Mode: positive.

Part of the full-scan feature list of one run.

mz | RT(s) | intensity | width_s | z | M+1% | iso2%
538.719 | 1083 | 5.1e0 | 4 | - | - | -
300.903 | 1084 | 2.4e1 | 7 | - | - | -
100.932 | 1084 | 9.1e0 | 2 | - | - | -
193.928 | 1084 | 8.3e0 | 5 | - | - | -
178.987 | 1084 | 4.1e0 | 7 | - | - | -
480.713 | 1085 | 3.3e1 | 6 | - | - | -
285.894 | 1085 | 3.1e1 | 5 | - | - | -
376.817 | 1085 | 1.2e1 | 4 | - | - | -
395.777 | 1085 | 5.1e0 | 4 | - | - | -
485.749 | 1085 | 5.1e0 | 5 | - | - | -
112.511 | 1085 | 4.1e0 | 4 | - | - | -
270.898 | 1085 | 1.6e1 | 4 | - | - | -
165.984 | 1085 | 1.3e1 | 3 | - | - | -
510.848 | 1085 | 5.1e0 | 4 | - | - | -
557.688 | 1085 | 5.0e0 | 5 | - | - | -
365.786 | 1086 | 1.3e1 | 3 | - | - | -
138.987 | 1086 | 1.3e1 | 3 | - | - | -
244.870 | 1086 | 3.2e1 | 7 | - | - | -
420.780 | 1086 | 1.2e1 | 3 | - | - | -
208.420 | 1086 | 7.1e0 | 3 | - | - | -
112.517 | 1086 | 5.1e0 | 4 | - | - | -
140.963 | 1087 | 2.7e1 | 11 | - | - | -
243.894 | 1087 | 1.1e1 | 3 | - | - | -
136.461 | 1087 | 1.5e1 | 9 | - | - | -
155.980 | 1087 | 1.2e1 | 6 | - | - | -
507.731 | 1087 | 1.0e1 | 4 | - | - | -
270.886 | 1088 | 1.4e1 | 3 | - | - | -
145.936 | 1088 | 3.5e1 | 6 | - | - | -
481.725 | 1088 | 1.8e1 | 6 | - | - | -
208.938 | 1089 | 6.1e0 | 5 | - | - | -
184.984 | 1089 | 3.3e1 | 4 | - | - | -
105.968 | 1089 | 7.1e0 | 3 | - | - | -
193.922 | 1090 | 1.2e1 | 5 | - | - | -
110.522 | 1090 | 1.0e1 | 6 | - | - | -
102.012 | 1090 | 5.8e0 | 5 | - | - | -
478.732 | 1090 | 9.3e0 | 4 | - | - | -
236.944 | 1090 | 8.1e0 | 5 | - | - | -
143.959 | 1091 | 4.6e1 | 10 | - | - | -
129.963 | 1091 | 1.1e1 | 4 | - | - | -
131.937 | 1091 | 9.8e0 | 7 | - | - | -
143.963 | 1091 | 4.7e1 | 5 | - | - | -
512.823 | 1091 | 2.1e1 | 5 | - | - | -
115.971 | 1092 | 4.3e1 | 11 | - | - | -
131.973 | 1092 | 1.6e1 | 5 | - | - | -
310.857 | 1092 | 9.1e0 | 5 | - | - | -
581.667 | 1092 | 6.1e0 | 4 | - | - | -
303.880 | 1092 | 2.7e1 | 6 | - | - | -
238.375 | 1092 | 9.1e0 | 5 | - | - | -
140.961 | 1093 | 2.4e1 | 5 | - | - | -
301.885 | 1093 | 9.1e0 | 7 | - | - | -
146.954 | 1093 | 8.1e0 | 4 | - | - | -
276.899 | 1093 | 3.0e1 | 3 | - | - | -
117.940 | 1093 | 2.7e1 | 5 | - | - | -
140.992 | 1093 | 2.1e1 | 5 | - | - | -
235.867 | 1093 | 1.4e1 | 5 | - | - | -
125.969 | 1093 | 1.3e1 | 8 | - | - | -
100.927 | 1093 | 6.8e0 | 4 | - | - | -
105.962 | 1093 | 4.1e0 | 5 | - | - | -
192.940 | 1094 | 5.1e0 | 5 | - | - | -
409.787 | 1094 | 1.1e1 | 4 | - | - | -
187.958 | 1094 | 9.1e0 | 6 | - | - | -
100.014 | 1094 | 6.1e0 | 5 | - | - | -
256.884 | 1095 | 2.6e1 | 5 | - | - | -
245.859 | 1095 | 6.1e0 | 5 | - | - | -
310.845 | 1095 | 9.4e0 | 6 | - | - | -
339.854 | 1096 | 4.1e0 | 3 | - | - | -
275.887 | 1096 | 1.5e1 | 4 | - | - | -
118.939 | 1096 | 8.8e0 | 5 | - | - | -
125.965 | 1096 | 7.1e0 | 3 | - | - | -
158.001 | 1097 | 1.3e1 | 6 | - | - | -
245.874 | 1097 | 1.2e1 | 5 | - | - | -
147.967 | 1097 | 6.1e0 | 6 | - | - | -
263.868 | 1098 | 3.5e1 | 6 | - | - | -
163.946 | 1098 | 1.1e1 | 3 | - | - | -
406.795 | 1098 | 1.1e1 | 5 | - | - | -
287.892 | 1098 | 4.4e1 | 8 | - | - | -
115.972 | 1098 | 2.5e1 | 5 | - | - | -
267.899 | 1098 | 5.1e0 | 3 | - | - | -
126.967 | 1099 | 1.3e1 | 4 | - | - | -
154.987 | 1099 | 3.4e1 | 2 | - | - | -
195.994 | 1099 | 4.1e0 | 4 | - | - | -
111.969 | 1100 | 3.7e1 | 2 | - | - | -
180.983 | 1100 | 7.0e0 | 4 | - | - | -
124.955 | 1100 | 6.1e0 | 7 | - | - | -
276.895 | 1100 | 2.0e1 | 4 | - | - | -
303.887 | 1100 | 1.9e1 | 5 | - | - | -
171.998 | 1100 | 7.1e0 | 4 | - | - | -
239.892 | 1100 | 4.4e0 | 4 | - | - | -
139.026 | 1100 | 4.1e0 | 4 | - | - | -
305.909 | 1101 | 1.6e1 | 8 | - | - | -
117.935 | 1102 | 2.0e1 | 6 | - | - | -
112.017 | 1102 | 8.0e0 | 8 | - | - | -
422.795 | 1102 | 5.1e0 | 3 | - | - | -
330.799 | 1102 | 3.0e0 | 3 | - | - | -
156.964 | 1102 | 1.4e1 | 6 | - | - | -
297.096 | 1102 | 4.1e0 | 6 | - | - | -
453.781 | 1103 | 1.3e1 | 3 | - | - | -
265.868 | 1103 | 8.1e0 | 5 | - | - | -
131.933 | 1103 | 6.9e0 | 4 | - | - | -
415.776 | 1103 | 5.2e0 | 3 | - | - | -
365.782 | 1103 | 6.1e0 | 3 | - | - | -
141.879 | 1103 | 3.0e0 | 4 | - | - | -
420.792 | 1105 | 6.1e0 | 7 | - | - | -
117.937 | 1105 | 3.0e1 | 16 | - | - | -
107.946 | 1105 | 9.5e0 | 4 | - | - | -
111.028 | 1105 | 9.1e0 | 6 | - | - | -
146.943 | 1105 | 8.1e0 | 8 | - | - | -
137.966 | 1106 | 1.0e1 | 3 | - | - | -
236.944 | 1106 | 6.1e0 | 4 | - | - | -
160.963 | 1106 | 6.1e0 | 5 | - | - | -
130.010 | 1106 | 5.1e0 | 5 | - | - | -
154.975 | 1107 | 2.1e1 | 9 | - | - | -
408.789 | 1107 | 2.9e1 | 3 | - | - | -
195.912 | 1108 | 6.1e0 | 2 | - | - | -
112.964 | 1109 | 2.0e1 | 11 | - | - | -
287.890 | 1109 | 1.9e1 | 11 | - | - | -
100.509 | 1109 | 7.1e0 | 5 | - | - | -
471.799 | 1109 | 5.1e0 | 5 | - | - | -
124.961 | 1109 | 5.1e0 | 5 | - | - | -
101.947 | 1109 | 4.8e0 | 4 | - | - | -
259.890 | 1110 | 1.5e1 | 7 | - | - | -
512.821 | 1110 | 1.4e1 | 4 | - | - | -
159.968 | 1110 | 3.1e1 | 7 | - | - | -
275.880 | 1110 | 1.3e1 | 4 | - | - | -
142.961 | 1111 | 4.6e1 | 5 | - | - | -
149.957 | 1111 | 1.3e1 | 5 | - | - | -
114.972 | 1112 | 2.3e1 | 12 | - | - | -
140.962 | 1112 | 1.3e1 | 7 | - | - | -
111.020 | 1112 | 8.1e0 | 3 | - | - | -
145.932 | 1113 | 3.6e1 | 8 | - | - | -
334.869 | 1113 | 4.1e0 | 3 | - | - | -
414.751 | 1113 | 7.1e0 | 2 | - | - | -
135.948 | 1114 | 2.2e1 | 13 | - | - | -
145.937 | 1114 | 3.9e1 | 3 | - | - | -
513.819 | 1114 | 5.1e0 | 3 | - | - | -
114.967 | 1115 | 1.9e1 | 4 | - | - | -
156.964 | 1116 | 6.1e0 | 3 | - | - | -
163.099 | 1117 | 5.1e0 | 5 | - | - | -
163.942 | 1117 | 2.3e1 | 3 | - | - | -
146.942 | 1117 | 2.1e1 | 7 | - | - | -
131.973 | 1117 | 5.1e0 | 4 | - | - | -
363.782 | 1118 | 1.2e1 | 5 | - | - | -
303.886 | 1118 | 1.2e1 | 7 | - | - | -
241.889 | 1118 | 1.6e1 | 5 | - | - | -
260.864 | 1118 | 7.0e0 | 5 | - | - | -
310.857 | 1118 | 6.1e0 | 6 | - | - | -
156.965 | 1119 | 1.0e1 | 5 | - | - | -
217.855 | 1119 | 6.1e0 | 5 | - | - | -
135.944 | 1119 | 1.6e1 | 5 | - | - | -
234.932 | 1120 | 4.1e0 | 5 | - | - | -
453.786 | 1120 | 1.5e1 | 4 | - | - | -
107.949 | 1121 | 1.3e1 | 5 | - | - | -
102.014 | 1122 | 4.3e0 | 4 | - | - | -
241.884 | 1123 | 1.9e1 | 5 | - | - | -
139.965 | 1123 | 3.2e1 | 4 | - | - | -
160.962 | 1123 | 6.1e0 | 2 | - | - | -
338.838 | 1124 | 6.1e0 | 4 | - | - | -
470.815 | 1124 | 4.1e0 | 4 | - | - | -
100.933 | 1125 | 1.3e1 | 7 | - | - | -
139.969 | 1125 | 3.3e1 | 10 | - | - | -
126.964 | 1125 | 8.1e0 | 5 | - | - | -
102.017 | 1126 | 5.5e0 | 2 | - | - | -
106.997 | 1126 | 5.5e0 | 10 | - | - | -
159.966 | 1126 | 2.3e1 | 3 | - | - | -
114.969 | 1126 | 1.6e1 | 4 | - | - | -
142.965 | 1127 | 3.0e1 | 6 | - | - | -
145.935 | 1128 | 3.9e1 | 4 | - | - | -
246.865 | 1128 | 1.9e1 | 4 | - | - | -
118.944 | 1128 | 4.6e1 | 24 | - | - | -
159.970 | 1128 | 1.9e1 | 4 | - | - | -
100.508 | 1129 | 4.1e0 | 6 | - | - | -
114.075 | 1129 | 4.1e0 | 4 | - | - | -
154.964 | 1130 | 9.1e0 | 4 | - | - | -
146.939 | 1131 | 2.0e1 | 2 | - | - | -
115.969 | 1131 | 6.1e0 | 7 | - | - | -
143.960 | 1131 | 3.6e1 | 8 | - | - | -
118.947 | 1132 | 4.1e1 | 7 | - | - | -
156.969 | 1133 | 1.2e1 | 4 | - | - | -
236.940 | 1133 | 7.1e0 | 3 | - | - | -
137.968 | 1133 | 5.1e0 | 3 | - | - | -
147.939 | 1133 | 4.1e0 | 6 | - | - | -
185.991 | 1133 | 4.1e0 | 6 | - | - | -
148.972 | 1134 | 4.1e0 | 3 | - | - | -
145.936 | 1134 | 4.5e1 | 10 | - | - | -
117.937 | 1134 | 3.7e1 | 15 | - | - | -
140.963 | 1134 | 6.2e0 | 4 | - | - | -
101.968 | 1134 | 4.1e0 | 5 | - | - | -
100.933 | 1135 | 1.2e1 | 7 | - | - | -
139.966 | 1136 | 2.4e1 | 15 | - | - | -
130.967 | 1137 | 4.1e1 | 8 | - | - | -
246.864 | 1137 | 1.6e1 | 2 | - | - | -
184.996 | 1137 | 9.1e0 | 5 | - | - | -
146.939 | 1137 | 2.3e1 | 3 | - | - | -
116.945 | 1137 | 4.1e0 | 4 | - | - | -
258.888 | 1138 | 2.3e1 | 5 | - | - | -
241.881 | 1138 | 1.4e1 | 8 | - | - | -
186.956 | 1138 | 4.0e1 | 5 | - | - | -
106.997 | 1138 | 6.1e0 | 6 | - | - | -
281.067 | 1139 | 6.1e0 | 4 | - | - | -
406.787 | 1139 | 5.1e0 | 4 | - | - | -
135.947 | 1139 | 3.6e1 | 9 | - | - | -
117.936 | 1141 | 3.9e1 | 9 | - | - | -
159.965 | 1141 | 2.3e1 | 4 | - | - | -
195.913 | 1141 | 1.0e1 | 4 | - | - | -
303.877 | 1141 | 9.3e0 | 5 | - | - | -
193.917 | 1141 | 9.1e0 | 4 | - | - | -
235.869 | 1141 | 6.1e0 | 5 | - | - | -
154.971 | 1142 | 8.9e0 | 6 | - | - | -
129.955 | 1142 | 6.1e0 | 5 | - | - | -
114.966 | 1142 | 1.1e1 | 5 | - | - | -
142.965 | 1143 | 2.3e1 | 6 | - | - | -
100.929 | 1143 | 1.1e1 | 5 | - | - | -
114.973 | 1143 | 1.1e1 | 8 | - | - | -
140.957 | 1143 | 6.1e0 | 7 | - | - | -
118.945 | 1144 | 4.5e1 | 26 | - | - | -
135.947 | 1144 | 3.7e1 | 6 | 1 | 14 | -
112.965 | 1144 | 9.1e0 | 3 | - | - | -
143.964 | 1144 | 3.2e1 | 3 | - | - | -
111.971 | 1146 | 8.1e0 | 4 | - | - | -
154.963 | 1146 | 6.1e0 | 3 | - | - | -
117.938 | 1147 | 3.8e1 | 17 | - | - | -
186.962 | 1147 | 3.2e1 | 4 | - | - | -
145.933 | 1147 | 4.6e1 | 12 | - | - | -
453.780 | 1147 | 9.2e0 | 6 | - | - | -
143.959 | 1149 | 3.6e1 | 8 | - | - | -
114.978 | 1149 | 7.1e0 | 3 | - | - | -
106.991 | 1149 | 4.1e0 | 9 | - | - | -
139.966 | 1150 | 2.2e1 | 8 | - | - | -
100.933 | 1150 | 1.1e1 | 6 | - | - | -
213.920 | 1150 | 5.1e0 | 4 | - | - | -
146.939 | 1150 | 1.8e1 | 6 | - | - | -
258.894 | 1151 | 2.2e1 | 6 | - | - | -
163.939 | 1152 | 2.2e1 | 4 | - | - | -
303.894 | 1152 | 7.1e0 | 5 | - | - | -
114.959 | 1153 | 9.1e0 | 7 | - | - | -
135.944 | 1153 | 3.6e1 | 4 | - | - | -
111.971 | 1153 | 6.1e0 | 3 | - | - | -
146.942 | 1154 | 2.2e1 | 6 | - | - | -
470.818 | 1154 | 5.1e0 | 3 | - | - | -
137.956 | 1155 | 4.1e0 | 5 | - | - | -
263.870 | 1156 | 1.5e1 | 6 | - | - | -
186.960 | 1156 | 3.7e1 | 6 | - | - | -
143.963 | 1156 | 3.1e1 | 11 | - | - | -
114.074 | 1156 | 4.1e0 | 2 | - | - | -
140.962 | 1157 | 9.2e0 | 5 | - | - | -
128.028 | 1157 | 4.1e0 | 7 | - | - | -
142.961 | 1158 | 2.1e1 | 12 | - | - | -
137.967 | 1158 | 4.1e0 | 5 | - | - | -
129.955 | 1159 | 5.5e0 | 4 | - | - | -
100.933 | 1159 | 1.2e1 | 6 | - | - | -
408.792 | 1159 | 9.1e0 | 7 | - | - | -
117.937 | 1160 | 3.5e1 | 16 | - | - | -
163.939 | 1161 | 1.9e1 | 4 | - | - | -
182.967 | 1161 | 7.1e0 | 3 | - | - | -
139.023 | 1161 | 5.1e0 | 4 | - | - | -
139.967 | 1162 | 1.8e1 | 3 | - | - | -
159.970 | 1162 | 1.8e1 | 6 | - | - | -
111.034 | 1162 | 5.7e0 | 2 | - | - | -
146.941 | 1163 | 2.1e1 | 7 | - | - | -
262.856 | 1163 | 1.2e1 | 4 | - | - | -
184.984 | 1163 | 1.0e1 | 4 | - | - | -
145.930 | 1163 | 4.4e1 | 12 | - | - | -
141.000 | 1163 | 8.0e0 | 7 | - | - | -
128.956 | 1165 | 4.4e1 | 4 | - | - | -
258.888 | 1167 | 1.5e1 | 4 | - | - | -
